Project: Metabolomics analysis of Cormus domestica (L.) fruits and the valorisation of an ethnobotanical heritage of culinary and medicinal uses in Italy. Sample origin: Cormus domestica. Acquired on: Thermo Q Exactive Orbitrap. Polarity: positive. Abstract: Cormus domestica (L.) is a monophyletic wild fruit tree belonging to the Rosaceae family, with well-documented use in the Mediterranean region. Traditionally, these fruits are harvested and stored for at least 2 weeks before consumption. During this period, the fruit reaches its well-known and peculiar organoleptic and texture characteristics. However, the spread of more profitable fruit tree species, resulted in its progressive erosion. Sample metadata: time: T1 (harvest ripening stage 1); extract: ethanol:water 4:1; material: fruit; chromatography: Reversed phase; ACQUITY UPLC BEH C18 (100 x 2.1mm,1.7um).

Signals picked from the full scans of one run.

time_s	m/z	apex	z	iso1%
28	475.1761	1.8e6	-	-
28	74.0234	1.6e6	-	-
28	159.0761	1.1e6	-	-
29	252.1072	6.9e6	-	-
29	134.0808	6.2e6	-	-
29	291.1069	6.0e6	-	-
29	234.0968	5.8e6	-	-
29	430.1551	3.6e6	-	-
29	451.1437	2.9e6	-	-
29	243.1183	2.8e6	-	-
29	296.0974	2.7e6	-	-
29	427.1441	2.3e6	-	-
29	223.0920	2.2e6	-	-
29	458.1497	2.2e6	-	-
29	345.0579	2.1e6	-	-
29	327.1283	1.9e6	-	-
29	432.1706	1.9e6	-	-
29	277.0906	1.7e6	-	-
29	177.0867	1.5e6	-	-
29	157.0605	1.3e6	-	-
29	183.0728	1.0e6	-	-
29	507.1912	1.0e7	1	22
29	199.0597	9.5e6	-	-
29	144.0652	9.1e6	-	-
29	211.0596	6.9e6	-	-
29	487.1651	6.6e6	1	19
29	649.2175	5.8e6	1	22
29	129.0654	5.6e6	-	-
29	310.1128	5.4e6	-	-
29	183.0942	4.9e6	-	-
29	187.0599	4.5e6	-	-
29	282.1180	4.2e6	-	-
29	295.1024	2.9e6	-	-
29	127.0498	2.7e6	-	-
29	195.0647	2.5e6	-	-
29	135.0437	2.1e6	-	-
29	235.0921	2.1e6	-	-
29	189.0757	2.1e6	-	-
29	414.1595	1.8e6	-	-
29	386.1649	1.8e6	-	-
29	292.1022	1.4e6	-	-
29	177.0542	1.3e6	-	-
29	306.1181	1.3e6	-	-
29	241.0700	9.9e6	-	-
29	458.1860	7.1e6	1	20
29	236.1123	6.3e6	-	-
29	169.0492	5.6e6	-	-
29	176.0914	4.8e6	-	-
29	161.0916	4.7e6	-	-
29	151.0386	4.6e6	-	-
29	171.0760	3.9e6	-	-
29	123.0438	3.5e6	-	-
29	221.1128	3.5e6	-	-
29	249.1077	2.8e6	-	-
29	235.0596	2.6e6	-	-
29	339.1284	2.3e6	-	-
29	260.0527	2.2e6	-	-
29	243.0858	2.2e6	-	-
29	323.1441	2.2e6	-	-
29	460.2015	2.1e6	-	-
29	353.0839	2.1e6	-	-
29	113.0706	2.0e6	-	-
29	173.0445	1.9e6	-	-
29	446.1862	1.9e6	-	-
29	264.1074	1.7e6	-	-
29	273.0967	1.7e6	-	-
29	490.1759	1.6e6	-	-
29	84.0523	1.2e6	-	-
29	321.1170	1.2e6	-	-
30	124.0390	1.0e7	-	-
30	246.0604	8.8e6	-	-
30	187.1073	8.2e6	-	-
30	423.0890	8.0e6	-	-
30	181.0491	6.6e6	-	-
30	337.0525	6.2e6	-	-
30	164.0915	6.0e6	-	-
30	144.1016	5.8e6	-	-
30	131.1176	5.1e6	-	-
30	286.0917	5.0e6	-	-
30	193.0491	4.5e6	-	-
30	246.1080	4.3e6	-	-
30	260.1964	3.5e6	-	-
30	412.1442	3.1e6	-	-
30	153.0754	3.1e6	-	-
30	225.0753	2.9e6	-	-
30	228.0497	2.6e6	-	-
30	440.1756	2.6e6	-	-
30	167.0922	2.6e6	-	-
30	190.1069	2.5e6	-	-
30	276.1187	2.2e6	-	-
30	178.1069	1.9e6	-	-
30	145.0551	1.8e6	-	-
30	384.1492	1.8e6	-	-
30	351.0681	1.8e6	-	-
30	434.1651	1.7e6	-	-
30	263.1234	1.6e6	-	-
30	231.0858	1.5e6	-	-
30	126.0659	1.5e6	-	-
30	251.0757	1.4e6	-	-
30	176.1278	1.4e6	-	-
30	370.1699	1.2e6	-	-
30	206.1019	1.0e7	-	-
30	222.0967	8.5e6	-	-
30	263.0758	7.7e6	-	-
30	332.1335	6.8e6	-	-
30	164.0630	6.4e6	1	17
30	260.1124	6.3e6	-	-
30	186.0758	6.3e6	-	-
30	194.1171	5.6e6	-	-
30	219.0971	5.3e6	-	-
30	202.1069	5.1e6	-	-
30	261.0601	5.0e6	-	-
30	137.0586	5.0e6	-	-
30	173.0918	4.9e6	-	-
30	148.0964	4.9e6	-	-
30	158.0809	4.9e6	-	-
30	232.1287	4.3e6	-	-
30	277.1025	4.1e6	-	-
30	174.1121	3.9e6	-	-
30	220.1175	3.8e6	-	-
30	314.0914	3.4e6	-	-
30	288.2026	3.2e6	-	-
30	114.0547	3.1e6	-	-
30	162.1122	3.0e6	-	-
30	135.0649	2.8e6	-	-
30	280.1023	2.7e6	-	-
30	259.1285	2.6e6	-	-
30	263.0866	2.5e6	-	-
30	337.1113	2.4e6	-	-
30	243.0494	2.2e6	-	-
30	235.0806	2.1e6	-	-
30	208.1176	2.1e6	-	-
30	238.0376	2.0e6	-	-
30	166.0860	2.0e6	-	-
30	360.0852	1.9e6	-	-
30	219.0860	1.8e6	-	-
30	132.0652	1.8e6	-	-
30	265.1213	1.7e6	-	-
30	275.1234	1.5e6	-	-
30	232.1174	1.5e6	-	-
30	234.1080	1.5e6	-	-
30	227.1020	1.3e6	-	-
30	224.0947	1.3e6	-	-
30	343.1229	1.3e6	-	-
30	303.1071	1.1e6	-	-
30	102.1275	7.5e6	-	-
30	247.1284	7.4e6	-	-
30	219.1334	6.7e6	-	-
30	175.1074	6.6e6	-	-
30	101.0595	6.5e6	-	-
30	218.1019	6.0e6	-	-
30	256.1286	5.3e6	-	-
30	216.0863	4.8e6	-	-
30	178.1223	4.6e6	-	-
30	290.1230	4.0e6	-	-
30	217.1179	3.9e6	-	-
30	220.0811	3.7e6	-	-
30	172.0964	3.7e6	-	-
30	233.1127	3.6e6	-	-
30	153.0543	3.5e6	-	-
30	203.1021	3.1e6	-	-
30	231.0971	3.1e6	-	-
30	178.0706	2.9e6	-	-
30	75.0439	2.7e6	-	-
30	139.0498	2.7e6	-	-
30	308.1337	2.5e6	-	-
30	192.1228	2.5e6	-	-
30	245.1126	2.5e6	-	-
30	143.0700	2.4e6	-	-
30	224.1125	2.4e6	-	-
30	126.0547	2.3e6	-	-
30	264.0710	2.3e6	-	-
30	194.1019	2.3e6	-	-
30	86.0962	2.2e6	-	-
30	215.1386	2.2e6	-	-
30	168.0651	2.2e6	-	-
30	290.1341	1.9e6	-	-
30	337.1599	1.9e6	-	-
30	250.1280	1.6e6	-	-
30	200.0913	1.6e6	-	-
30	324.1285	1.5e6	-	-
30	381.1862	1.4e6	-	-
30	73.0282	7.9e6	-	-
30	82.0649	7.2e6	-	-
30	192.0861	4.3e6	-	-
30	281.0628	4.1e6	-	-
30	522.2022	3.4e6	-	-
30	168.0877	3.4e6	-	-
30	173.0554	2.7e6	-	-
30	249.0712	2.4e6	-	-
30	254.0735	2.3e6	-	-
30	310.1490	2.1e6	-	-
30	207.0859	1.9e6	-	-
30	142.0860	1.9e6	-	-
30	105.0544	1.9e6	-	-
30	132.1016	1.9e6	-	-
30	225.0153	1.8e6	-	-
30	409.1810	1.7e6	-	-
30	351.1757	1.7e6	-	-
30	230.1132	1.7e6	-	-
30	242.9898	1.6e6	-	-
30	350.1439	1.5e6	-	-
30	197.0916	1.4e6	-	-
30	150.0759	1.4e6	-	-
30	200.0631	1.2e6	-	-
30	243.0261	1.2e6	-	-
30	424.0925	1.2e6	-	-
30	107.0490	1.1e6	-	-
31	347.0942	9.8e6	-	-
31	188.0913	9.4e6	-	-
31	91.0388	8.2e6	-	-
31	284.0985	6.2e6	-	-
31	504.1915	5.7e6	1	22
31	189.1229	5.6e6	-	-
31	223.0807	3.5e6	-	-
31	397.1230	2.2e6	-	-
31	173.0807	2.0e6	-	-
31	224.0630	1.8e6	-	-
31	125.0594	1.8e6	-	-
31	325.0925	1.8e6	-	-
31	195.0862	1.7e6	-	-
31	208.0635	1.5e6	-	-
31	195.0050	1.3e6	-	-
31	671.1991	1.2e6	-	-
31	197.1015	1.1e6	-	-
31	246.0969	1.1e6	-	-
31	175.0598	8.2e6	-	-
31	509.1469	7.1e6	1	17
31	527.1575	6.9e6	-	-
31	245.0764	4.5e6	-	-
31	228.1437	4.5e6	-	-
31	71.0489	3.3e6	-	-
31	262.1281	3.3e6	-	-
31	274.0917	3.0e6	-	-
31	300.1649	2.1e6	-	-
31	202.0705	1.8e6	-	-
31	529.1732	1.7e6	-	-
31	84.0806	1.6e6	-	-
31	215.1023	1.6e6	-	-
31	362.1653	1.4e6	-	-
31	280.1387	9.2e6	1	15
31	101.0231	8.5e6	-	-
31	177.0754	8.0e6	-	-
31	200.1124	6.9e6	-	-
31	387.1468	5.5e6	-	-
31	162.0757	4.9e6	-	-
31	131.0700	4.0e6	-	-
31	246.1444	4.0e6	-	-
31	309.0940	3.2e6	-	-
31	71.0125	2.7e6	-	-
31	292.0913	1.7e6	-	-
31	155.0700	1.7e6	-	-
31	319.0998	1.5e6	-	-
31	228.1072	1.0e6	-	-
31	186.1122	1.0e6	-	-
32	385.1311	8.4e6	1	14
32	157.0493	7.1e6	-	-
32	139.0387	6.8e6	-	-
32	113.0595	5.9e6	-	-
32	121.0646	5.0e6	-	-
32	72.0805	2.8e6	-	-
32	138.0911	2.5e6	-	-
32	275.0734	2.4e6	-	-
32	171.0647	2.3e6	-	-
32	244.0790	1.8e6	-	-
32	191.0912	1.5e6	-	-
32	155.0337	1.3e6	-	-
32	131.0101	1.2e6	-	-
32	202.0595	1.1e6	-	-
32	290.0757	3.8e6	-	-
32	261.0955	3.3e6	-	-
32	291.0834	2.8e6	-	-
32	131.0336	2.7e6	-	-
32	191.0546	2.3e6	-	-
32	291.0686	1.9e6	-	-
32	228.0843	1.7e6	-	-
32	245.0628	1.5e6	-	-
32	245.1282	1.5e6	-	-
32	89.0595	1.4e6	-	-
32	95.0489	1.4e6	-	-
32	181.0702	1.0e6	-	-
32	395.0790	3.5e6	-	-
32	212.1123	3.1e6	-	-
32	395.1154	2.1e6	-	-
32	397.0948	1.8e6	-	-
32	211.1438	1.5e6	-	-
32	200.0439	1.3e6	-	-
32	324.0132	1.2e6	-	-
32	337.0749	1.2e6	-	-
32	260.1602	1.0e6	-	-
33	321.0788	9.4e6	1	10
33	230.9898	6.9e6	-	-
33	305.0843	2.3e6	-	-
33	349.1101	1.4e6	-	-
33	369.0111	1.3e6	-	-
33	426.0085	1.2e6	-	-
33	267.0544	1.2e6	-	-
33	125.0231	6.2e6	-	-
33	335.0944	2.2e6	-	-
33	189.0729	1.9e6	-	-
33	231.0471	1.3e6	-	-
33	172.9844	3.7e6	-	-
33	196.0813	1.8e6	-	-
33	177.0229	1.8e6	-	-
33	201.0365	1.6e6	-	-
33	187.0572	1.2e6	-	-
34	113.0231	9.2e6	-	-
34	159.0285	2.4e6	-	-
34	256.1387	1.5e6	-	-
34	119.0337	1.3e6	-	-
34	151.0963	1.1e6	-	-
34	368.0031	1.9e6	-	-
34	117.0227	1.7e6	-	-
34	330.1390	1.6e6	-	-
34	377.0051	1.4e6	-	-
34	376.0056	1.3e6	-	-
34	332.9600	1.2e6	-	-
34	174.1308	1.1e6	-	-
34	135.0285	4.5e6	-	-
34	244.0336	2.0e6	-	-
34	192.0500	1.5e6	-	-
34	197.1282	1.4e6	-	-
35	152.0550	7.1e6	1	8
35	221.0126	1.8e6	-	-
35	293.0081	3.0e6	-	-
35	152.0471	1.7e6	-	-
35	324.9695	1.6e6	-	-
35	291.0192	1.5e6	-	-
35	127.0346	1.1e6	-	-
35	117.0180	1.0e6	-	-
35	321.9614	5.6e6	-	-
35	238.0917	4.8e6	1	10
35	154.0020	4.3e6	-	-
35	322.9697	3.0e6	-	-
35	330.9632	1.7e6	-	-
35	312.9665	1.6e6	-	-
35	277.9716	1.6e6	-	-
35	379.9667	1.5e6	-	-
35	300.1285	1.4e6	-	-
36	210.0968	9.2e6	1	8
36	130.0496	5.4e6	-	-
36	238.1281	3.5e6	-	-
36	306.9969	2.2e6	-	-
36	240.1437	1.9e6	-	-
36	177.0390	1.3e6	-	-
36	140.0704	1.1e6	-	-
36	183.0047	1.3e6	-	-
36	218.9809	1.4e6	-	-
37	234.9533	1.2e6	-	-
39	102.1276	5.7e6	1	8
39	221.0418	4.3e6	-	-
39	287.9897	1.0e6	-	-
39	143.0337	9.9e6	-	-
39	123.0472	3.6e6	-	-
39	255.2315	3.0e6	-	-
40	152.0703	4.0e6	-	-
40	141.0179	2.1e6	-	-
40	187.0235	1.6e6	-	-
40	242.9898	1.5e6	-	-
40	206.0256	1.1e6	-	-
41	250.0918	4.0e6	1	9
41	169.0129	4.3e6	1	8
41	275.0734	2.0e6	-	-
41	291.9509	1.6e6	-	-
41	170.0809	8.5e6	1	8
41	241.1543	7.1e6	1	14
41	157.0130	6.4e6	-	-
41	407.0427	6.3e6	-	-
41	256.1288	3.2e6	1	12
41	268.0660	3.1e6	-	-
41	286.0918	3.0e6	1	14
41	247.1285	3.0e6	-	-
41	189.1231	2.4e6	-	-
41	437.9722	2.3e6	1	37
41	171.0286	2.1e6	-	-
41	212.0074	1.8e6	-	-
41	332.1336	1.2e6	-	-
41	409.0187	1.2e6	-	-
42	111.0075	8.9e6	-	-
42	245.0765	1.6e6	-	-
42	176.1278	1.4e6	-	-
42	254.1595	2.0e6	-	-
42	225.0965	1.0e6	-	-
43	182.0809	6.6e6	-	-
43	273.0214	4.9e6	1	9
43	127.0357	1.6e6	-	-
43	136.0755	1.4e6	-	-
43	157.0494	1.3e6	-	-
43	276.9864	1.3e6	-	-
43	270.1544	1.1e6	-	-
43	423.1103	1.1e6	-	-
43	302.0867	1.8e6	-	-
44	319.0996	2.4e6	1	15
44	338.1805	3.3e6	1	15
44	177.9920	1.1e6	-	-
44	170.0445	2.2e6	-	-
44	142.0497	1.1e6	-	-
44	139.0751	1.1e6	-	-
45	210.0370	3.6e6	-	-
45	188.0551	3.2e6	-	-
